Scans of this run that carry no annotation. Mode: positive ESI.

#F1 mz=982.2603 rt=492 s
223.0628 ... 10 / 267.0009 ... 12 / 281.0503 ... 34 / 297.0821 ... 17 / 341.0161 ... 44 / 355.0695 ... 133 / 371.1022 ... 174 / 429.0894 ... 74
445.1205 ... 114 / 503.1075 ... 20 / 519.1413 ... 23 / 521.1168 ... 5 / 595.1415 ... 6 / 982.2595 ... 1000

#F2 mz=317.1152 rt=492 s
59.0648 ... 27 / 102.0906 ... 36 / 181.1057 ... 63 / 214.9562 ... 52 / 264.2347 ... 19 / 298.8920 ... 41 / 299.2227 ... 61 / 300.2820 ... 41
317.1179 ... 1000

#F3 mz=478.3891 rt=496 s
88.1133 ... 1000 / 418.8259 ... 29 / 427.3256 ... 30 / 427.8321 ... 108 / 478.3896 ... 943

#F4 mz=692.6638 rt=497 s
59.0630 ... 51 / 301.1392 ... 124 / 302.1417 ... 68 / 302.1617 ... 24 / 369.3474 ... 14 / 413.2651 ... 307 / 414.2726 ... 376 / 577.5081 ... 43
657.5532 ... 26 / 657.5812 ... 11 / 657.5913 ... 17 / 657.6637 ... 8 / 674.6501 ... 35 / 675.5669 ... 15 / 692.6629 ... 1000

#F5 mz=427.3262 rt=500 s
57.0769 ... 7 / 69.0719 ... 7 / 105.0306 ... 24 / 118.9173 ... 10 / 149.0950 ... 7 / 162.9460 ... 81 / 185.1247 ... 8 / 222.0176 ... 31
240.0236 ... 9 / 264.2679 ... 111 / 297.2418 ... 15 / 308.2011 ... 5 / 383.1768 ... 6 / 410.4120 ... 42 / 418.3239 ... 228 / 427.3273 ... 1000

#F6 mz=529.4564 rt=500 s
57.0758 ... 11 / 147.0461 ... 81 / 165.0528 ... 133 / 203.1090 ... 32 / 221.1165 ... 209 / 259.1701 ... 247 / 277.1799 ... 24 / 473.3942 ... 26
473.4064 ... 56 / 494.2979 ... 16 / 529.4606 ... 1000

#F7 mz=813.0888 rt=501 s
184.0723 ... 28 / 264.2689 ... 226 / 282.2806 ... 27 / 614.6236 ... 127 / 616.6375 ... 22 / 632.6339 ... 438 / 633.6392 ... 24 / 650.6459 ... 70
794.6885 ... 1000 / 795.6945 ... 52

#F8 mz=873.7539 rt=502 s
184.0731 ... 127 / 815.7021 ... 1000 / 873.7507 ... 248

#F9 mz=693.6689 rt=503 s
59.0617 ... 52 / 264.2653 ... 59 / 280.2709 ... 24 / 301.1404 ... 111 / 302.1440 ... 160 / 303.1501 ... 36 / 397.3203 ... 33 / 413.2661 ... 149
414.2686 ... 254 / 415.2774 ... 311 / 455.4351 ... 15 / 578.5340 ... 15 / 630.6030 ... 99 / 630.6426 ... 92 / 633.4576 ... 21 / 648.6235 ... 34
648.6432 ... 27 / 675.6255 ... 16 / 675.6641 ... 31 / 676.4926 ... 16 / 676.6138 ... 33 / 693.6670 ... 1000

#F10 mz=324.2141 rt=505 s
86.0978 ... 103 / 101.0630 ... 69 / 149.0211 ... 225 / 149.0340 ... 63 / 205.0833 ... 384 / 279.1615 ... 400 / 307.2231 ... 30 / 324.2146 ... 1000

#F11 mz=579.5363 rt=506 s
301.1413 ... 716 / 579.5342 ... 1000

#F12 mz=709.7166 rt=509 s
59.0599 ... 14 / 59.0675 ... 10 / 88.1133 ... 199 / 236.2426 ... 14 / 282.2837 ... 13 / 369.3491 ... 15 / 586.5842 ... 6 / 594.5364 ... 10
604.5908 ... 63 / 604.6246 ... 51 / 608.3942 ... 35 / 622.6096 ... 57 / 660.6336 ... 10 / 664.4461 ... 48 / 709.7180 ... 1000

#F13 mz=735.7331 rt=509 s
59.0623 ... 29 / 88.1118 ... 167 / 184.0638 ... 5 / 184.0768 ... 41 / 185.0769 ... 14 / 262.2628 ... 6 / 264.2664 ... 25 / 282.2792 ... 33
339.3010 ... 33 / 430.3731 ... 17 / 612.6105 ... 20 / 630.6221 ... 129 / 648.6215 ... 83 / 718.5181 ... 21 / 718.5934 ... 16 / 735.7328 ... 1000

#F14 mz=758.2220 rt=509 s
147.0658 ... 29 / 184.0734 ... 16 / 207.0327 ... 26 / 221.0841 ... 60 / 266.9991 ... 12 / 281.0518 ... 257 / 295.1046 ... 17 / 299.0614 ... 6
326.9644 ... 22 / 341.0182 ... 119 / 355.0705 ... 91 / 369.1227 ... 9 / 400.9839 ... 7 / 415.0384 ... 91 / 429.0901 ... 171 / 475.0060 ... 7
503.1083 ... 227 / 741.1967 ... 12 / 755.8024 ... 13 / 758.2225 ... 1000

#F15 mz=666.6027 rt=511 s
337.2716 ... 26 / 339.2902 ... 86 / 367.3177 ... 106 / 369.3387 ... 39 / 631.5630 ... 1000 / 648.6276 ... 38 / 649.5770 ... 38 / 666.6114 ... 514

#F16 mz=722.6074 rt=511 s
59.0621 ... 164 / 161.1313 ... 26 / 282.2813 ... 56 / 301.2137 ... 50 / 319.2218 ... 89 / 335.2548 ... 27 / 369.3487 ... 1000 / 581.5266 ... 29
607.3950 ... 31 / 607.5969 ... 40 / 631.6304 ... 45 / 663.4502 ... 31 / 687.5508 ... 57 / 687.5787 ... 111 / 687.6788 ... 29 / 705.4815 ... 91
705.5117 ... 61 / 705.5821 ... 28 / 705.6758 ... 45 / 722.5966 ... 883

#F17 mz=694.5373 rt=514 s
407.2561 ... 22 / 579.5340 ... 1000 / 694.5392 ... 268

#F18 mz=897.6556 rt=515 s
619.5356 ... 22 / 654.6105 ... 49 / 778.6130 ... 105 / 778.6407 ... 62 / 780.6131 ... 21 / 810.5978 ... 116 / 812.6240 ... 24 / 837.6806 ... 1000
838.5270 ... 25 / 839.6941 ... 206 / 862.7126 ... 25 / 879.7210 ... 41

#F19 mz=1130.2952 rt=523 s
221.0808 ... 5 / 223.0653 ... 8 / 267.0074 ... 8 / 281.0487 ... 33 / 297.0902 ... 6 / 341.0203 ... 30 / 355.0710 ... 102 / 371.1030 ... 169
429.0860 ... 67 / 445.1189 ... 104 / 503.0958 ... 19 / 503.1345 ... 6 / 519.1311 ... 6 / 593.1424 ... 7 / 835.7501 ... 8 / 1070.4569 ... 9
1070.5519 ... 11 / 1070.6716 ... 7 / 1089.6252 ... 13 / 1130.3004 ... 1000

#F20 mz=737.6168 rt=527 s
59.0624 ... 50 / 88.1119 ... 57 / 264.2692 ... 7 / 432.2820 ... 7 / 579.5260 ... 25 / 614.6000 ... 6 / 632.6226 ... 47 / 638.6311 ... 6
650.6562 ... 17 / 684.5631 ... 8 / 684.5963 ... 6 / 702.5739 ... 20 / 720.5304 ... 11 / 735.2096 ... 6 / 735.4124 ... 6 / 737.6068 ... 1000

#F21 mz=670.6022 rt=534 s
147.1162 ... 32 / 161.1328 ... 54 / 189.1628 ... 29 / 301.2132 ... 69 / 302.2165 ... 79 / 341.3030 ... 80 / 368.3455 ... 43 / 369.3496 ... 846
370.3535 ... 1000 / 383.3139 ... 106 / 397.3274 ... 257 / 411.3479 ... 201 / 425.3605 ... 168 / 453.3986 ... 123 / 481.4236 ... 105 / 495.4375 ... 29
509.4521 ... 98 / 523.4642 ... 45 / 537.4792 ... 55 / 537.4967 ... 41 / 565.5193 ... 80 / 635.5928 ... 600

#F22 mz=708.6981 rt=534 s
59.0624 ... 114 / 264.2668 ... 8 / 407.3165 ... 6 / 409.3306 ... 44 / 411.3458 ... 120 / 435.3438 ... 110 / 437.3606 ... 14 / 463.3786 ... 11
491.4041 ... 5 / 521.4594 ... 11 / 547.4783 ... 8 / 549.4893 ... 21 / 575.5016 ... 95 / 603.5335 ... 23 / 632.6318 ... 40 / 650.6475 ... 11
691.5790 ... 5 / 706.4377 ... 7 / 708.6935 ... 1000

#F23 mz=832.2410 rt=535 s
147.0645 ... 15 / 207.0314 ... 16 / 221.0836 ... 75 / 266.9990 ... 23 / 281.0508 ... 134 / 295.1023 ... 19 / 326.9657 ... 11 / 341.0174 ... 52
355.0694 ... 377 / 369.1230 ... 9 / 400.9845 ... 16 / 415.0365 ... 52 / 429.0888 ... 83 / 489.0552 ... 13 / 503.1059 ... 81 / 577.1255 ... 41
815.2155 ... 23 / 829.5863 ... 12 / 832.2388 ... 1000

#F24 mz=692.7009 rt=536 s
59.0625 ... 87 / 301.1378 ... 267 / 302.1448 ... 179 / 339.2964 ... 33 / 393.3305 ... 38 / 413.2646 ... 558 / 414.2679 ... 806 / 415.2906 ... 22
657.5576 ... 68 / 657.5896 ... 24 / 675.6264 ... 19 / 675.7108 ... 19 / 692.7029 ... 1000

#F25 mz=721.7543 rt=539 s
59.0625 ... 381 / 88.1118 ... 380 / 369.3547 ... 95 / 370.3573 ... 133 / 397.2740 ... 426 / 580.5400 ... 117 / 634.6520 ... 216 / 686.6094 ... 55
704.5580 ... 71 / 721.7584 ... 1000

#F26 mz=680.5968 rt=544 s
369.3530 ... 60 / 439.2050 ... 25 / 495.2649 ... 112 / 551.3285 ... 157 / 607.3927 ... 260 / 645.5588 ... 36 / 663.4540 ... 1000

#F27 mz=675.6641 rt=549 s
360.3529 ... 250 / 640.6291 ... 1000 / 658.6420 ... 40 / 675.6670 ... 105

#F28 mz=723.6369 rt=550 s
59.0624 ... 96 / 369.3571 ... 8 / 423.3528 ... 7 / 439.2057 ... 9 / 495.2671 ... 25 / 551.3344 ... 35 / 564.5125 ... 10 / 607.3942 ... 60
608.5776 ... 7 / 663.4543 ... 305 / 664.4931 ... 6 / 706.4796 ... 15 / 711.5780 ... 17 / 721.3574 ... 9 / 723.6420 ... 1000

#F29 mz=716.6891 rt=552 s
59.0633 ... 181 / 600.5042 ... 8 / 699.5801 ... 24 / 699.6193 ... 13 / 716.6940 ... 1000

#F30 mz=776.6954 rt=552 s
88.1124 ... 350 / 119.0249 ... 97 / 184.0734 ... 250 / 369.3698 ... 92 / 503.3746 ... 69 / 549.4913 ... 157 / 552.4938 ... 64 / 553.5095 ... 64
577.5221 ... 1000 / 609.5126 ... 67 / 625.5198 ... 68 / 635.5549 ... 103 / 640.6120 ... 129 / 640.6379 ... 374 / 675.6596 ... 203 / 680.6135 ... 246
716.5842 ... 73 / 741.7490 ... 93 / 758.7124 ... 141 / 759.5947 ... 197 / 759.6602 ... 263 / 759.7367 ... 169

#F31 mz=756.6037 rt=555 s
184.0724 ... 13 / 337.2389 ... 121 / 397.2933 ... 15 / 525.4712 ... 8 / 636.5217 ... 7 / 695.5807 ... 8 / 696.5842 ... 234 / 756.6046 ... 1000

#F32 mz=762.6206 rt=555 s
184.0721 ... 59 / 263.2357 ... 30 / 463.3762 ... 568 / 465.3932 ... 1000 / 467.4094 ... 158 / 489.3965 ... 110 / 491.4072 ... 420 / 493.4240 ... 30
517.4219 ... 186 / 519.4369 ... 213 / 545.4536 ... 327 / 547.4712 ... 111 / 573.4880 ... 353 / 575.4992 ... 146 / 601.5189 ... 528 / 680.6204 ... 489
702.6044 ... 26 / 727.6205 ... 27 / 745.6303 ... 220

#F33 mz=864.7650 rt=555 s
261.2219 ... 51 / 313.2683 ... 16 / 549.4781 ... 29 / 551.5029 ... 228 / 564.4623 ... 31 / 565.4777 ... 61 / 566.4838 ... 33 / 567.4909 ... 31
573.4840 ... 288 / 575.4974 ... 42 / 576.5074 ... 27 / 577.5186 ... 87 / 579.5262 ... 31 / 590.4821 ... 49 / 591.4945 ... 104 / 593.5104 ... 19
619.5303 ... 29 / 811.7279 ... 67 / 829.7264 ... 661 / 847.7123 ... 64 / 847.7612 ... 15 / 864.7567 ... 1000

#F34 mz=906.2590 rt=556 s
147.0653 ... 10 / 207.0324 ... 16 / 221.0846 ... 63 / 266.9981 ... 13 / 281.0513 ... 72 / 295.1028 ... 26 / 341.0184 ... 79 / 355.0703 ... 214
369.1221 ... 11 / 400.9832 ... 9 / 415.0379 ... 22 / 429.0893 ... 316 / 489.0569 ... 11 / 503.1084 ... 36 / 577.1257 ... 11 / 651.1466 ... 14
889.2298 ... 32 / 903.3670 ... 13 / 906.2571 ... 1000

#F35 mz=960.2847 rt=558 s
69.0464 ... 15 / 71.0602 ... 64 / 71.0687 ... 18 / 88.1103 ... 14 / 88.1174 ... 13 / 355.0674 ... 16 / 369.3566 ... 14 / 579.5234 ... 15
631.5108 ... 5 / 664.4536 ... 22 / 665.4789 ... 28 / 837.5275 ... 6 / 883.5458 ... 25 / 899.6955 ... 26 / 902.6817 ... 19 / 943.7404 ... 7
957.7471 ... 13 / 960.2844 ... 1000

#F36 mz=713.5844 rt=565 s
183.1739 ... 22 / 412.3474 ... 25 / 439.3770 ... 417 / 440.3812 ... 685 / 467.4086 ... 279 / 468.4124 ... 550 / 495.4393 ... 417 / 496.4437 ... 1000
523.4724 ... 106 / 524.4741 ... 324 / 552.5040 ... 73

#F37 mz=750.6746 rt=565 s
88.1126 ... 266 / 437.3559 ... 8 / 451.3774 ... 44 / 453.3922 ... 62 / 465.3995 ... 10 / 477.3896 ... 69 / 479.4088 ... 33 / 491.4032 ... 20
493.4240 ... 29 / 505.4316 ... 12 / 507.4410 ... 8 / 521.4694 ... 14 / 533.4562 ... 17 / 549.4851 ... 110 / 561.4866 ... 25 / 563.4929 ... 9
575.5078 ... 35 / 577.5219 ... 17 / 589.5166 ... 15 / 701.6790 ... 17 / 732.7103 ... 10 / 750.6671 ... 1000

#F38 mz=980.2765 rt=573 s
147.0651 ... 10 / 207.0323 ... 14 / 221.0843 ... 53 / 266.9989 ... 7 / 281.0518 ... 114 / 295.1031 ... 27 / 341.0186 ... 54 / 355.0709 ... 128
369.1224 ... 17 / 400.9849 ... 6 / 415.0374 ... 30 / 429.0895 ... 195 / 489.0547 ... 6 / 503.1083 ... 169 / 577.1245 ... 6 / 725.1685 ... 7
963.2562 ... 42 / 977.1465 ... 12 / 980.2791 ... 1000

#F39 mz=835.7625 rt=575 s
88.1122 ... 42 / 184.0751 ... 44 / 285.2439 ... 30 / 313.2720 ... 26 / 522.4671 ... 31 / 523.4717 ... 444 / 524.4709 ... 1000 / 549.4835 ... 50
550.4892 ... 41 / 552.5081 ... 93 / 561.4440 ... 32 / 562.4506 ... 42 / 575.5101 ... 54 / 576.5023 ... 122 / 577.5320 ... 45 / 578.5240 ... 152
603.5247 ... 51 / 604.5375 ... 35 / 604.5592 ... 32 / 652.6028 ... 121 / 776.5915 ... 199 / 818.7004 ... 222

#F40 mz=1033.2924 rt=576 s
71.0607 ... 86 / 711.3390 ... 6 / 796.6296 ... 7 / 937.5530 ... 15 / 938.5342 ... 15 / 938.5688 ... 29 / 956.5360 ... 7 / 973.5767 ... 15
973.6031 ... 15 / 997.4162 ... 23 / 997.9958 ... 23 / 1016.7004 ... 15 / 1033.2953 ... 1000

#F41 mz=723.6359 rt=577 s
59.0645 ... 18 / 495.2609 ... 28 / 551.3311 ... 29 / 607.3881 ... 44 / 608.5622 ... 9 / 663.4571 ... 195 / 664.4656 ... 7 / 706.4860 ... 12
706.7197 ... 8 / 721.3421 ... 6 / 723.6306 ... 1000

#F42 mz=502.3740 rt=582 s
57.0706 ... 15 / 88.1088 ... 30 / 88.1152 ... 29 / 89.0593 ... 18 / 111.0969 ... 27 / 121.0652 ... 32 / 133.0825 ... 34 / 147.0788 ... 31
163.1128 ... 33 / 165.0932 ... 45 / 177.1160 ... 52 / 209.1172 ... 65 / 247.2004 ... 30 / 247.2186 ... 20 / 264.2669 ... 37 / 264.2772 ... 21
291.2318 ... 66 / 359.2043 ... 139 / 485.3447 ... 661 / 500.7708 ... 43 / 502.3717 ... 1000

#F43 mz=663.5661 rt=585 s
161.1308 ... 25 / 277.2139 ... 72 / 295.2236 ... 160 / 327.0766 ... 30 / 368.1772 ... 24 / 369.3508 ... 769 / 383.1411 ... 78 / 439.2023 ... 219
495.2662 ... 869 / 551.3285 ... 874 / 607.3898 ... 1000 / 661.3448 ... 35 / 663.5699 ... 258

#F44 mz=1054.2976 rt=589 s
147.0652 ... 7 / 207.0314 ... 12 / 221.0840 ... 46 / 266.9998 ... 8 / 281.0516 ... 79 / 295.1018 ... 23 / 341.0181 ... 32 / 355.0706 ... 180
369.1226 ... 17 / 400.9824 ... 5 / 415.0367 ... 24 / 429.0900 ... 110 / 489.0599 ... 6 / 503.1088 ... 100 / 577.1295 ... 32 / 799.1895 ... 6
1037.2753 ... 47 / 1050.9208 ... 8 / 1054.2977 ... 1000

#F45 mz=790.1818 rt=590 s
184.0730 ... 1000 / 185.0746 ... 165 / 490.5113 ... 161 / 492.4998 ... 108 / 493.4478 ... 54 / 495.4595 ... 54 / 551.5018 ... 856 / 575.5211 ... 175
577.5029 ... 234 / 577.5376 ... 175 / 730.4321 ... 131 / 731.4914 ... 394 / 758.5574 ... 201 / 772.7908 ... 135

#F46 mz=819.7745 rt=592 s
263.2377 ... 47 / 519.4418 ... 423 / 520.4448 ... 645 / 521.4564 ... 699 / 522.4594 ... 1000 / 523.4721 ... 101 / 524.4761 ... 176 / 545.4572 ... 289
546.4603 ... 569 / 547.4724 ... 250 / 548.4761 ... 485 / 550.4919 ... 81 / 573.4879 ... 261 / 574.4919 ... 570 / 575.5045 ... 168 / 576.5074 ... 394
601.5201 ... 317 / 602.5225 ... 790 / 604.5367 ... 49 / 784.6880 ... 88 / 802.7000 ... 366 / 817.1049 ... 53

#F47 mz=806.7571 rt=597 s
263.2363 ... 32 / 507.4398 ... 446 / 509.4559 ... 1000 / 519.4396 ... 158 / 521.4548 ... 309 / 522.5210 ... 24 / 523.4712 ... 44 / 533.4554 ... 425
535.4706 ... 336 / 537.4846 ... 26 / 547.4708 ... 789 / 549.4868 ... 139 / 561.4871 ... 739 / 563.5014 ... 220 / 575.5017 ... 257 / 577.5197 ... 48
589.5178 ... 246 / 603.5316 ... 68 / 789.7002 ... 59 / 804.1469 ... 30

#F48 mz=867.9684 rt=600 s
88.1123 ... 547 / 116.1417 ... 167 / 117.0971 ... 188 / 552.5007 ... 272 / 563.7769 ... 298 / 564.8044 ... 1000 / 565.4918 ... 138 / 565.7960 ... 643
577.5264 ... 279 / 578.5102 ... 302 / 579.5263 ... 940 / 579.8105 ... 186 / 580.5287 ... 519 / 594.5043 ... 565 / 611.8830 ... 765 / 612.8585 ... 191
612.8839 ... 184 / 612.9116 ... 143 / 613.8895 ... 144 / 799.6776 ... 382 / 832.7959 ... 167 / 850.6143 ... 225

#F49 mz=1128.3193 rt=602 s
147.0654 ... 6 / 207.0306 ... 10 / 221.0834 ... 40 / 281.0504 ... 49 / 295.1039 ... 22 / 341.0176 ... 29 / 355.0697 ... 129 / 369.1217 ... 17
415.0347 ... 16 / 429.0880 ... 148 / 489.0558 ... 5 / 503.1059 ... 56 / 577.1230 ... 20 / 651.1425 ... 12 / 1095.2507 ... 6 / 1111.2926 ... 53
1124.7223 ... 5 / 1128.3138 ... 1000

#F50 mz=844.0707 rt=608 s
184.0741 ... 551 / 265.2727 ... 311 / 545.4678 ... 335 / 549.4770 ... 112 / 549.4969 ... 112 / 577.5231 ... 230 / 601.5414 ... 878 / 825.6718 ... 206
825.7044 ... 1000 / 825.7288 ... 755

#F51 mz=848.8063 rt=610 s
313.2749 ... 32 / 547.4665 ... 102 / 548.4742 ... 278 / 549.4826 ... 559 / 550.4910 ... 497 / 551.4949 ... 649 / 552.5060 ... 302 / 553.5110 ... 306
573.4864 ... 231 / 574.4913 ... 698 / 575.4971 ... 1000 / 576.5067 ... 365 / 577.5110 ... 529 / 578.5217 ... 61 / 579.5221 ... 84 / 601.5219 ... 51
602.5211 ... 194 / 603.5251 ... 322 / 604.5408 ... 31 / 605.5447 ... 45 / 813.7177 ... 82 / 831.7336 ... 348

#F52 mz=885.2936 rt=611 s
264.2664 ... 66 / 287.2417 ... 41 / 563.4983 ... 272 / 564.4993 ... 56 / 564.5271 ... 49 / 575.5070 ... 64 / 580.8267 ... 319 / 581.8380 ... 162
585.4904 ... 43 / 586.6039 ... 67 / 587.5015 ... 59 / 589.5095 ... 52 / 599.5017 ... 65 / 611.4863 ... 33 / 612.8840 ... 152 / 613.8977 ... 95
866.8293 ... 442 / 867.7478 ... 61 / 867.8375 ... 86 / 868.7410 ... 36 / 877.7233 ... 142 / 885.2861 ... 1000

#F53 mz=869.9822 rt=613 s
88.1108 ... 175 / 184.0663 ... 169 / 264.2685 ... 404 / 265.2626 ... 380 / 266.2774 ... 304 / 525.4859 ... 214 / 573.4988 ... 223 / 579.5165 ... 224
586.5866 ... 151 / 587.6160 ... 301 / 589.5999 ... 491 / 591.5142 ... 227 / 596.4901 ... 152 / 598.5067 ... 228 / 601.5347 ... 343 / 603.5273 ... 229
782.5713 ... 1000 / 851.8666 ... 181 / 852.6783 ... 363 / 852.7031 ... 545 / 855.7515 ... 455 / 866.9357 ... 457

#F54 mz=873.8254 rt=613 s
243.2108 ... 46 / 261.2222 ... 115 / 262.2254 ... 57 / 263.2378 ... 81 / 313.2746 ... 80 / 314.2788 ... 46 / 339.2908 ... 63 / 550.4926 ... 49
573.4883 ... 429 / 574.4920 ... 643 / 575.5026 ... 730 / 576.5061 ... 945 / 577.5189 ... 483 / 578.5223 ... 688 / 599.5034 ... 661 / 600.5074 ... 952
601.5216 ... 180 / 602.5223 ... 367 / 604.5375 ... 58 / 838.7388 ... 203 / 856.7482 ... 1000 / 870.9842 ... 82

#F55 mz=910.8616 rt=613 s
262.2516 ... 57 / 264.2690 ... 66 / 269.2266 ... 49 / 287.2361 ... 74 / 339.2904 ... 52 / 563.5009 ... 168 / 577.5195 ... 227 / 587.5016 ... 47
589.5187 ... 1000 / 591.5350 ... 111 / 601.5161 ... 80 / 606.6169 ... 49 / 611.5027 ... 313 / 612.6061 ... 181 / 613.5173 ... 201 / 623.5046 ... 206
625.5183 ... 198 / 637.5161 ... 223 / 651.5339 ... 100 / 875.7453 ... 44 / 892.8483 ... 992 / 893.7605 ... 523

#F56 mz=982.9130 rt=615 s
102.1276 ... 1000 / 922.6685 ... 34

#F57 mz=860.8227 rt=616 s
263.2366 ... 49 / 339.2895 ... 32 / 561.4870 ... 817 / 563.5024 ... 1000 / 565.5187 ... 75 / 573.4881 ... 163 / 575.5027 ... 600 / 577.5186 ... 97
587.5027 ... 678 / 589.5187 ... 198 / 601.5184 ... 805 / 603.5340 ... 158 / 615.5345 ... 22 / 825.7318 ... 49 / 843.7442 ... 261 / 858.0193 ... 39

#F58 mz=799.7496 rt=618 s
184.0730 ... 44 / 392.2835 ... 12 / 496.4237 ... 9 / 496.4552 ... 20 / 497.4448 ... 42 / 498.4469 ... 53 / 523.4486 ... 12 / 523.4808 ... 38
524.4648 ... 26 / 524.4810 ... 73 / 525.4771 ... 217 / 526.4814 ... 161 / 551.5027 ... 15 / 552.5029 ... 25 / 552.5182 ... 21 / 553.4926 ... 37
553.5178 ... 62 / 554.5164 ... 107 / 581.5406 ... 16 / 581.5606 ... 12 / 582.5486 ... 37 / 799.7471 ... 1000

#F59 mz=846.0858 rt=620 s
83.0851 ... 21 / 184.0759 ... 122 / 546.4785 ... 395 / 547.4869 ... 158 / 549.4619 ... 106 / 563.4938 ... 53 / 572.4902 ... 108 / 575.5016 ... 1000
600.4789 ... 110 / 743.6316 ... 369 / 827.8130 ... 486 / 827.8597 ... 65

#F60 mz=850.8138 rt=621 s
263.2369 ... 20 / 548.4714 ... 31 / 549.4865 ... 151 / 550.4926 ... 360 / 551.4982 ... 519 / 552.5068 ... 528 / 553.5105 ... 522 / 575.5037 ... 308
576.5067 ... 905 / 577.5105 ... 1000 / 578.5232 ... 214 / 579.5257 ... 260 / 603.5364 ... 25 / 604.5380 ... 81 / 605.5430 ... 131 / 815.7390 ... 20
833.7535 ... 69 / 848.0653 ... 27

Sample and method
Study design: Tibialis anterior muscle from wild type mice and mdx/mTR mice, a model of muscular dystrophy, was profiled by metabolomics and shotgun lipidomics. The two genotype groups (6 mice each) are compared.
Run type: pooled QC
Method: positive mode
Title: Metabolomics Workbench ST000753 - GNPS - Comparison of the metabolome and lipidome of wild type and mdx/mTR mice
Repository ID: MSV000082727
